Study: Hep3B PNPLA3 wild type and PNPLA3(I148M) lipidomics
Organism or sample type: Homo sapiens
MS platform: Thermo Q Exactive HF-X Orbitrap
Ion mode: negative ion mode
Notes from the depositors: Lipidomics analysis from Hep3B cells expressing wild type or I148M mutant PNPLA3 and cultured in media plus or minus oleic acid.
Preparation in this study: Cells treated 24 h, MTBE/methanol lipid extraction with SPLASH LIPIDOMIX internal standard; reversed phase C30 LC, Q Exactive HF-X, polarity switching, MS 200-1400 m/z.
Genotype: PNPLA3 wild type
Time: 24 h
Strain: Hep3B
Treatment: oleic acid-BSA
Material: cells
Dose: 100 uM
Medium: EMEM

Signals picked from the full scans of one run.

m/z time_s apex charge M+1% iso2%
676.4920 707 8.1e4 - - -
249.9636 707 7.9e4 - - -
1611.1469 707 5.8e4 - - -
650.4977 708 2.7e5 1 49 -
483.4419 708 1.4e5 - - -
898.5709 708 8.4e4 - - -
792.0706 708 5.7e4 - - -
920.5153 709 8.7e4 - - -
223.0280 709 8.6e4 - - -
812.5810 709 6.5e4 - - -
899.5663 710 1.7e5 1 39 -
1545.1717 710 1.2e5 - - -
770.5656 710 7.3e4 - - -
344.9789 710 7.2e4 - - -
1587.1355 710 5.6e4 - - -
731.5403 711 2.3e5 1 41 -
920.5651 711 1.3e5 1 61 -
926.5348 711 9.9e4 - - -
1562.1247 711 7.8e4 - - -
211.0971 711 6.3e4 - - -
794.5710 712 1.8e5 - - -
1099.2717 712 1.4e5 1 86 96
1574.1288 712 1.3e5 1 93 -
862.5974 712 1.2e5 - - -
1524.1010 712 9.8e4 1 63 -
904.6072 712 8.2e4 - - -
1601.1519 712 6.7e4 - - -
1613.1562 712 6.3e4 - - -
708.5459 713 2.4e5 - - -
876.5706 713 2.2e5 - - -
787.5980 713 1.5e5 1 37 -
843.5376 713 7.9e4 - - -
869.5532 713 1.2e5 - - -
1486.0829 713 9.2e4 - - -
849.5502 714 3.3e5 - - -
857.6019 714 2.3e5 - - -
810.5658 714 2.0e5 - - -
923.5824 714 1.3e5 - - -
239.0922 714 5.4e4 - - -
485.0001 714 5.4e4 - - -
875.5665 715 2.9e5 - - -
481.3323 715 1.7e5 - - -
1549.1132 715 9.5e4 1 110 71
764.1316 715 8.3e4 3 199 -
1523.0957 715 6.9e4 - - -
233.9303 715 6.9e4 - - -
302.8315 715 6.8e4 - - -
271.2279 715 5.7e4 - - -
242.1759 715 5.3e4 - - -
885.5647 716 1.8e5 - - -
894.4819 716 1.5e5 - - -
1506.0570 716 9.9e4 1 110 -
1223.7626 716 7.9e4 1 71 -
495.4784 716 7.7e4 - - -
876.4984 716 7.3e4 - - -
852.6250 716 6.2e4 - - -
743.6338 716 6.1e4 - - -
219.8783 716 6.0e4 - - -
913.5791 717 3.9e5 1 40 -
1530.0525 717 1.4e5 1 93 -
1536.1062 717 1.3e5 1 77 -
1653.0949 717 1.2e5 1 103 79
770.4955 717 9.6e4 - - -
1519.1379 717 9.1e4 - - -
831.6473 717 6.2e4 - - -
468.4500 717 6.0e4 - - -
955.5534 718 3.9e5 1 58 17
900.4983 718 1.4e5 1 42 -
1510.0825 718 1.4e5 1 77 89
757.5585 718 9.2e4 - - -
798.5376 718 7.0e4 - - -
297.1620 718 6.6e4 - - -
922.5793 719 2.0e5 - - -
895.4860 719 9.8e4 - - -
299.2591 719 5.2e4 - - -
798.5242 719 1.1e5 - - -
672.4980 719 1.1e5 - - -
896.4961 720 1.7e5 1 60 -
1534.0820 720 1.6e5 1 57 -
811.5766 720 1.5e5 - - -
715.6121 720 8.3e4 - - -
280.9830 720 7.5e4 - - -
1656.1114 720 7.4e4 - - -
850.5013 720 5.5e4 - - -
884.5643 721 3.5e5 - - -
1576.1324 721 1.1e5 - - -
772.7612 721 7.3e4 - - -
760.3936 721 7.2e4 - - -
1520.1463 721 6.5e4 - - -
474.2860 721 6.2e4 - - -
796.5120 722 2.5e5 1 57 -
1478.8707 722 8.5e4 - - -
766.9312 722 7.7e4 - - -
801.6097 722 6.0e4 - - -
926.5307 722 4.5e4 - - -
933.5785 723 6.7e4 - - -
610.5030 723 6.1e4 - - -
669.5508 724 1.4e5 - - -
1304.0500 724 8.8e4 - - -
484.9999 724 7.6e4 - - -
